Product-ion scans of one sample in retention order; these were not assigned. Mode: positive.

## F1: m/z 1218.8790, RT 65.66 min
pic 1209.7159 / 0.254
pic 1201.7673 / 0.795
pic 1200.9305 / 1.000
pic 1105.9742 / 0.280
pic 1057.4969 / 0.341
pic 798.9215 / 0.381
pic 616.6345 / 0.537
pic 595.4631 / 0.350
pic 590.1069 / 0.380
pic 561.8445 / 0.536

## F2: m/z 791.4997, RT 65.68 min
pic 775.7302 / 0.891
pic 774.8608 / 0.395
pic 694.9231 / 0.099
pic 668.9381 / 0.251
pic 607.8671 / 0.535
pic 606.9603 / 0.123
pic 605.8786 / 0.120
pic 418.6624 / 1.000
pic 417.6523 / 0.348
pic 322.1884 / 0.338

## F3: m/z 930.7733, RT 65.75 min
pic 914.0930 / 0.317
pic 913.0807 / 0.677
pic 912.1492 / 0.120
pic 896.1115 / 1.000
pic 880.0648 / 0.783
pic 877.9526 / 0.343
pic 631.7891 / 0.490
pic 613.7618 / 0.188
pic 603.8221 / 0.133
pic 601.7197 / 0.117

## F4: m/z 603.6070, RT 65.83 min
pic 586.8055 / 0.126
pic 585.8350 / 1.000
pic 584.8306 / 0.068
pic 573.8367 / 0.205
pic 567.7689 / 0.099
pic 547.7525 / 0.078
pic 533.7136 / 0.060
pic 519.7184 / 0.110
pic 491.5810 / 0.116
pic 365.4498 / 0.075

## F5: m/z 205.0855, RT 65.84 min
pic 187.2394 / 0.841
pic 177.9797 / 0.111
pic 164.1886 / 0.324
pic 163.1969 / 0.583
pic 150.0002 / 0.106
pic 149.1210 / 1.000
pic 135.9793 / 0.077
pic 135.1691 / 0.148
pic 119.1219 / 0.037
pic 105.0145 / 0.133

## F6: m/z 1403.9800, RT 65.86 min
pic 1386.0447 / 1.000
pic 1332.3756 / 0.231
pic 1282.5414 / 0.172
pic 1200.2113 / 0.196
pic 1096.7888 / 0.303
pic 1062.2035 / 0.169
pic 833.9474 / 0.175
pic 827.8378 / 0.453
pic 801.7607 / 0.270
pic 697.1731 / 0.231

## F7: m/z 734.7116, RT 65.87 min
pic 717.8557 / 0.406
pic 716.9446 / 0.362
pic 715.9071 / 0.202
pic 676.8584 / 0.511
pic 658.8722 / 0.388
pic 519.5990 / 0.438
pic 491.6734 / 0.227
pic 463.4787 / 0.240
pic 437.5258 / 0.232
pic 184.1134 / 1.000

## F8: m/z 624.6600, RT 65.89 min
pic 606.8451 / 1.000
pic 605.8495 / 0.300
pic 588.8920 / 0.074
pic 354.4398 / 0.050

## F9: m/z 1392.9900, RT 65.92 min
pic 1333.2751 / 0.532
pic 1291.5214 / 0.619
pic 1042.0940 / 0.468
pic 880.1957 / 0.568
pic 845.9130 / 0.673
pic 800.6787 / 0.467
pic 625.7577 / 0.476
pic 621.7888 / 0.788
pic 601.0270 / 1.000
pic 551.1671 / 0.478

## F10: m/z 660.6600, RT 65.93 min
pic 643.8083 / 0.032
pic 642.9004 / 1.000
pic 641.9312 / 0.830
pic 641.0266 / 0.040
pic 630.9077 / 0.140
pic 629.9231 / 0.133
pic 394.6596 / 0.011

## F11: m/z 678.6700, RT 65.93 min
pic 661.7877 / 0.169
pic 660.8801 / 1.000
pic 660.0649 / 0.123
pic 658.9534 / 0.015
pic 642.8848 / 0.025
pic 622.6650 / 0.020
pic 620.9110 / 0.072
pic 618.7712 / 0.021
pic 578.8146 / 0.032
pic 577.8269 / 0.018

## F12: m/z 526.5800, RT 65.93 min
pic 526.5842 / 1.000
pic 508.5734 / 0.112
pic 507.5703 / 0.332
pic 301.3301 / 0.057
pic 298.3384 / 0.081
pic 297.3352 / 0.523
pic 296.3318 / 0.348
pic 270.3072 / 0.063
pic 269.3038 / 0.477
pic 268.3006 / 0.402

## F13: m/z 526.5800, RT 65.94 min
pic 509.0038 / 0.048
pic 507.9260 / 1.000

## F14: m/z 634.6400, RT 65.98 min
pic 616.6368 / 0.119
pic 293.3034 / 0.097
pic 283.2827 / 0.236
pic 282.2795 / 0.181
pic 268.3002 / 0.215
pic 266.2755 / 0.319
pic 265.2723 / 1.000
pic 264.2690 / 0.748
pic 253.2722 / 0.126
pic 252.2687 / 0.113

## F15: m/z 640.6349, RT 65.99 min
pic 623.8134 / 0.101
pic 622.9084 / 1.000
pic 621.9359 / 0.199
pic 606.8901 / 0.015
pic 604.9337 / 0.019
pic 580.7666 / 0.018
pic 454.7054 / 0.015
pic 355.7503 / 0.023
pic 293.2571 / 0.074

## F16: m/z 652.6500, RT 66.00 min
pic 635.8542 / 0.122
pic 634.9231 / 1.000
pic 633.8509 / 0.181
pic 617.8518 / 0.037
pic 616.9157 / 0.048
pic 606.9732 / 0.361
pic 589.8333 / 0.082

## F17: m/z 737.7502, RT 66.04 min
pic 720.8900 / 0.345
pic 719.7983 / 1.000
pic 702.8276 / 0.645
pic 701.7656 / 0.114
pic 681.7556 / 0.627
pic 679.9242 / 0.181
pic 677.9012 / 0.148
pic 674.8793 / 0.106
pic 650.9886 / 0.251
pic 632.8994 / 0.105

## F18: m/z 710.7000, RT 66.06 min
pic 654.5092 / 1.000
pic 653.5078 / 0.054
pic 598.4456 / 0.295
pic 597.4401 / 0.035
pic 592.5745 / 0.033
pic 476.8735 / 0.033
pic 292.3004 / 0.044
pic 278.7780 / 0.033
pic 137.1325 / 0.035
pic 117.0966 / 0.036

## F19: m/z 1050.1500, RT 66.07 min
pic 526.5836 / 0.495
pic 525.5803 / 1.000
pic 524.5766 / 0.506
pic 507.5663 / 0.013
pic 297.3350 / 0.017
pic 296.3311 / 0.019
pic 269.3040 / 0.015
pic 268.2997 / 0.021

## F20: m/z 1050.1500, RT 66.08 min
pic 526.7955 / 0.355
pic 525.8278 / 1.000
pic 524.8491 / 0.664

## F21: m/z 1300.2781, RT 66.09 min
pic 1282.6041 / 1.000
pic 1240.1130 / 0.230
pic 1175.4132 / 0.224
pic 1074.4902 / 0.193
pic 1033.1635 / 0.220
pic 715.8118 / 0.349
pic 697.7034 / 0.261
pic 670.7237 / 0.204
pic 651.0316 / 0.277
pic 521.5972 / 0.372

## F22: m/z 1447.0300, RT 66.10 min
pic 1193.1715 / 0.091
pic 899.8420 / 0.091
pic 881.8346 / 0.067
pic 872.7410 / 0.781
pic 871.7476 / 1.000
pic 854.8114 / 0.457
pic 853.7245 / 0.480
pic 826.9637 / 0.062
pic 825.6903 / 0.107
pic 575.8233 / 0.177

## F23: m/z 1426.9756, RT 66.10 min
pic 1403.4996 / 0.072
pic 578.5148 / 0.140
pic 577.5086 / 0.368
pic 576.5052 / 0.384
pic 575.5013 / 0.105
pic 549.4735 / 0.071
pic 525.5720 / 0.094
pic 276.9735 / 0.227
pic 275.9713 / 0.127
pic 274.9693 / 1.000

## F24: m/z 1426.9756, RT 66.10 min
pic 879.7705 / 0.162
pic 853.7805 / 0.220
pic 852.7618 / 0.979
pic 851.6974 / 1.000
pic 850.7206 / 0.779
pic 849.7705 / 0.167
pic 578.6459 / 0.204
pic 577.7307 / 0.349
pic 576.7638 / 0.421
pic 575.6716 / 0.165

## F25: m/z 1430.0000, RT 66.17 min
pic 1411.8806 / 0.802
pic 1400.5062 / 0.373
pic 1370.6160 / 0.386
pic 1106.5859 / 0.398
pic 879.9581 / 0.366
pic 854.8834 / 0.875
pic 853.7638 / 1.000
pic 852.8174 / 0.423
pic 852.1497 / 0.394
pic 579.7764 / 0.384

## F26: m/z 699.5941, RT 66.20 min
pic 682.7850 / 0.373
pic 681.7639 / 0.534
pic 447.4352 / 0.024
pic 430.4362 / 0.449
pic 429.4356 / 1.000
pic 411.3792 / 0.022
pic 375.3730 / 0.161
pic 358.3864 / 0.174
pic 357.3592 / 0.565
pic 325.3165 / 0.014

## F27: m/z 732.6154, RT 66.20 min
pic 211.0270 / 0.015
pic 193.0164 / 0.135
pic 184.0733 / 1.000
pic 124.9999 / 0.017
pic 120.9955 / 0.768
pic 111.1170 / 0.018
pic 102.9850 / 0.195
pic 97.1013 / 0.026

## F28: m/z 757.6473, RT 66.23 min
pic 739.9401 / 1.000
pic 738.9342 / 0.171
pic 712.9149 / 0.073
pic 699.8977 / 0.699
pic 698.9707 / 0.160
pic 697.9875 / 0.166
pic 644.9716 / 0.095
pic 505.3970 / 0.059
pic 392.4470 / 0.063
pic 364.3899 / 0.066

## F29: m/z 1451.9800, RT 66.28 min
pic 1268.2614 / 0.062
pic 603.5220 / 0.118
pic 602.5225 / 0.228
pic 601.5179 / 0.127
pic 577.5090 / 0.112
pic 576.5073 / 0.174
pic 575.5008 / 0.188
pic 275.9720 / 0.061
pic 274.9692 / 1.000
pic 256.9587 / 0.102

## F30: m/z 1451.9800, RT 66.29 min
pic 877.7253 / 0.446
pic 876.7327 / 1.000
pic 875.7837 / 0.791
pic 851.7126 / 0.252
pic 850.7151 / 0.915
pic 849.7336 / 0.819
pic 602.7013 / 0.334
pic 601.7009 / 0.280
pic 576.6758 / 0.309
pic 575.6935 / 0.316

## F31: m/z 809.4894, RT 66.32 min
pic 792.8457 / 0.246
pic 792.0995 / 0.332
pic 791.0424 / 0.303
pic 765.8400 / 0.159
pic 753.7416 / 0.793
pic 751.8795 / 0.159
pic 750.8387 / 1.000
pic 749.9348 / 0.195
pic 711.8107 / 0.435
pic 684.9812 / 0.278

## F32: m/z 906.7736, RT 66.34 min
pic 890.0537 / 0.077
pic 889.1812 / 0.251
pic 873.0369 / 0.089
pic 872.0016 / 0.622
pic 855.9878 / 1.000
pic 853.9608 / 0.157
pic 847.9955 / 0.070
pic 615.7681 / 0.166
pic 589.7590 / 0.158
pic 577.6940 / 0.217

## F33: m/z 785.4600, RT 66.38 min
pic 768.7979 / 0.586
pic 768.0312 / 0.577
pic 766.9838 / 0.271
pic 411.7406 / 0.284
pic 409.6649 / 1.000
pic 408.6690 / 0.484
pic 407.7479 / 0.306
pic 391.6802 / 0.458
pic 390.6658 / 0.270
pic 184.2051 / 0.461

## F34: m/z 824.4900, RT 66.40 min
pic 806.9855 / 1.000
pic 806.1499 / 0.467
pic 781.9009 / 0.417
pic 765.8535 / 0.516
pic 765.0089 / 0.251
pic 683.9554 / 0.315
pic 579.7729 / 0.355
pic 551.7076 / 0.214
pic 550.7357 / 0.412
pic 184.1401 / 0.368

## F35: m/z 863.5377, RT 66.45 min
pic 847.0093 / 0.199
pic 846.0306 / 0.440
pic 845.0425 / 0.280
pic 804.8704 / 1.000
pic 749.8167 / 0.354
pic 682.9139 / 0.201
pic 592.7781 / 0.269
pic 589.7861 / 0.267
pic 564.7272 / 0.195
pic 563.7902 / 0.183

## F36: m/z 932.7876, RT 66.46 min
pic 916.0767 / 0.061
pic 915.0614 / 0.318
pic 899.0596 / 0.073
pic 897.9677 / 0.558
pic 881.9773 / 1.000
pic 879.9951 / 0.159
pic 615.7430 / 0.208
pic 603.7891 / 0.156
pic 577.6829 / 0.076
pic 549.6850 / 0.059

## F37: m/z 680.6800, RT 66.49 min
pic 662.6707 / 1.000
pic 661.6697 / 0.456
pic 644.6568 / 0.057
pic 313.3302 / 0.080
pic 312.3267 / 0.079
pic 295.3193 / 0.049
pic 285.2988 / 0.134
pic 284.2952 / 0.121
pic 267.2881 / 0.057
pic 266.2845 / 0.067

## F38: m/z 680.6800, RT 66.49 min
pic 663.7289 / 0.041
pic 662.9107 / 0.632
pic 661.9827 / 1.000
pic 661.1272 / 0.019
pic 644.9779 / 0.013
pic 643.9341 / 0.011

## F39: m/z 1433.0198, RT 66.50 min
pic 1416.5500 / 0.650
pic 887.8585 / 0.337
pic 873.6884 / 0.321
pic 871.7584 / 0.704
pic 859.7655 / 1.000
pic 843.6948 / 0.277
pic 841.8209 / 0.394
pic 833.7668 / 0.331
pic 575.9036 / 0.370
pic 547.6042 / 0.323

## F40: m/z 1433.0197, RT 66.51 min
pic 1415.0563 / 0.896
pic 1258.1736 / 1.000
pic 1219.8274 / 0.655
pic 1143.4731 / 0.633
pic 1129.9523 / 0.681
pic 873.7767 / 0.830
pic 850.0115 / 0.720
pic 847.3224 / 0.713
pic 576.6876 / 0.624
pic 548.7809 / 0.793

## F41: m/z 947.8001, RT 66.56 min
pic 930.9276 / 0.101
pic 930.0513 / 1.000
pic 929.2125 / 0.109
pic 913.0215 / 0.063
pic 912.1996 / 0.048
pic 885.1765 / 0.053
pic 866.0232 / 0.049
pic 845.9916 / 0.082
pic 615.6350 / 0.044
pic 589.7522 / 0.056

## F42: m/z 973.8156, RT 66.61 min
pic 957.2028 / 0.100
pic 956.1379 / 1.000
pic 955.1398 / 0.114
pic 946.3232 / 0.035
pic 938.0925 / 0.081
pic 914.2034 / 0.054
pic 898.0175 / 0.096
pic 872.1227 / 0.049
pic 615.7423 / 0.055
pic 603.7373 / 0.033

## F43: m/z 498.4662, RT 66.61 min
pic 480.7299 / 1.000
pic 479.7386 / 0.874

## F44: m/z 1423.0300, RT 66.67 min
pic 876.8564 / 0.362
pic 875.8369 / 0.433
pic 873.6465 / 0.261
pic 850.7507 / 0.629
pic 849.9360 / 1.000
pic 848.7806 / 0.837
pic 847.6826 / 0.532
pic 845.8464 / 0.410
pic 821.9846 / 0.293
pic 575.8079 / 0.319

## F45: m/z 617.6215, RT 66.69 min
pic 599.8603 / 1.000
pic 581.8616 / 0.080
pic 571.9020 / 0.087
pic 561.8232 / 0.079
pic 559.6486 / 0.088
pic 547.8046 / 0.082
pic 533.7455 / 0.081
pic 491.6988 / 0.115
pic 449.6530 / 0.096
pic 421.6666 / 0.091

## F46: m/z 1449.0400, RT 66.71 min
pic 899.9097 / 0.385
pic 874.8474 / 1.000
pic 873.7845 / 0.937
pic 872.7791 / 0.936
pic 871.8717 / 0.449
pic 855.8209 / 0.460
pic 854.8104 / 0.414
pic 853.7761 / 0.575
pic 848.8302 / 0.384
pic 847.7104 / 0.597

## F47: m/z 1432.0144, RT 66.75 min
pic 1414.7483 / 0.707
pic 1396.8328 / 0.939
pic 1372.3981 / 0.736
pic 1116.4453 / 0.492
pic 880.1176 / 0.672
pic 853.9478 / 0.630
pic 851.7770 / 0.840
pic 807.7681 / 1.000
pic 801.7219 / 0.636
pic 743.0082 / 0.881

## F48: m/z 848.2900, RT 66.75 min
pic 299.0616 / 0.177
pic 239.0951 / 0.241
pic 226.0428 / 0.134
pic 225.0428 / 0.496
pic 222.0842 / 0.119
pic 221.0843 / 0.464
pic 185.0772 / 0.194
pic 184.0733 / 1.000
pic 167.0555 / 0.132
pic 149.0449 / 0.353

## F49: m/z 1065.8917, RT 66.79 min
pic 1034.1547 / 1.000
pic 1017.1503 / 0.051
pic 994.2076 / 0.127
pic 825.9366 / 0.080
pic 702.8170 / 0.042
pic 561.7430 / 0.233
pic 505.5749 / 0.538
pic 473.5292 / 0.106
pic 456.5328 / 0.042
pic 433.4934 / 0.064

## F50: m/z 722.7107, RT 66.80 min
pic 705.8488 / 0.396
pic 704.8988 / 1.000
pic 703.9283 / 0.169
pic 687.9033 / 0.090
pic 686.9041 / 0.048
pic 664.7988 / 0.295
pic 646.8109 / 0.148
pic 524.8387 / 0.041
pic 507.5987 / 0.054
pic 184.1145 / 0.080

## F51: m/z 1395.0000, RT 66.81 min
pic 1377.9064 / 0.895
pic 1352.6702 / 0.294
pic 1302.5824 / 0.460
pic 1139.7953 / 0.280
pic 1014.2617 / 0.295
pic 847.6079 / 0.414
pic 835.0062 / 0.369
pic 822.7811 / 1.000
pic 821.6700 / 0.410
pic 573.7415 / 0.348

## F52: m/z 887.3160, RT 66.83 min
pic 869.7073 / 0.046
pic 646.5179 / 0.048
pic 631.5839 / 0.034
pic 321.8394 / 0.045
pic 188.9655 / 0.034
pic 186.0756 / 0.046
pic 185.0771 / 0.144
pic 184.0734 / 1.000
pic 157.1525 / 0.036
pic 106.9101 / 0.036

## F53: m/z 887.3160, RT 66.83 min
pic 871.0981 / 0.143
pic 870.0477 / 1.000
pic 869.1433 / 0.690
pic 852.0393 / 0.160
pic 629.8102 / 0.135
pic 615.7013 / 0.127
pic 613.7985 / 0.151
pic 603.8344 / 0.163
pic 587.7379 / 0.272
pic 549.7041 / 0.218

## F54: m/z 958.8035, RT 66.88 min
pic 942.0790 / 0.078
pic 941.1023 / 0.452
pic 940.2042 / 0.122
pic 925.1134 / 0.089
pic 924.0179 / 0.599
pic 908.0514 / 1.000
pic 906.0718 / 0.244
pic 641.7156 / 0.191
pic 603.8491 / 0.150
pic 577.8313 / 0.076

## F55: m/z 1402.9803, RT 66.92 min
pic 1386.1211 / 0.949
pic 1078.3739 / 0.863
pic 885.8601 / 0.817
pic 855.6140 / 0.886
pic 853.7772 / 0.829
pic 850.0938 / 0.879
pic 794.1292 / 0.974
pic 631.9425 / 0.819
pic 576.7726 / 0.755
pic 559.8621 / 1.000

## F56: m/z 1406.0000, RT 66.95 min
pic 1394.0856 / 0.509
pic 1388.4222 / 1.000
pic 1361.6738 / 0.245
pic 1346.2037 / 0.327
pic 1328.3574 / 0.226
pic 1202.9401 / 0.209
pic 892.0618 / 0.216
pic 859.6693 / 0.439
pic 819.8301 / 0.302
pic 358.8863 / 0.246

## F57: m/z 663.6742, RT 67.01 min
pic 646.9943 / 0.104
pic 645.8961 / 0.336
pic 644.9913 / 0.024
pic 635.9310 / 0.016
pic 628.0123 / 0.021
pic 608.6826 / 0.024
pic 607.6119 / 1.000
pic 551.5157 / 0.144
pic 533.7530 / 0.016
pic 352.8177 / 0.020

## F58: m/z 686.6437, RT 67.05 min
pic 669.8634 / 0.578
pic 668.9438 / 1.000
pic 667.9750 / 0.333
pic 651.8365 / 0.349
pic 628.7092 / 0.144
pic 627.8560 / 0.101
pic 523.7135 / 0.125
pic 431.2697 / 0.390
pic 430.3451 / 0.125
pic 429.2668 / 0.167

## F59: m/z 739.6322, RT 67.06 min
pic 723.0200 / 0.130
pic 721.9607 / 0.511
pic 721.1426 / 0.125
pic 704.9458 / 0.073
pic 683.8127 / 0.706
pic 681.8918 / 0.113
pic 608.9594 / 1.000
pic 524.7222 / 0.056
pic 523.7225 / 0.077
pic 522.7615 / 0.069

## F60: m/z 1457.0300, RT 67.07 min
pic 881.9458 / 0.640
pic 880.8777 / 0.878
pic 879.8969 / 1.000
pic 878.7642 / 0.360
pic 853.7761 / 0.443
pic 852.7767 / 0.746
pic 851.8064 / 0.718
pic 850.6958 / 0.466
pic 604.8096 / 0.412
pic 577.7770 / 0.389

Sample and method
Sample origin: Homo sapiens
Instrument: LTQ Orbitrap Velos
Method: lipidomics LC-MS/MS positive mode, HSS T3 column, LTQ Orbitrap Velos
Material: primary human airway epithelial cells
Time: 36 h
Treatment: icMERS-CoV infection
Study: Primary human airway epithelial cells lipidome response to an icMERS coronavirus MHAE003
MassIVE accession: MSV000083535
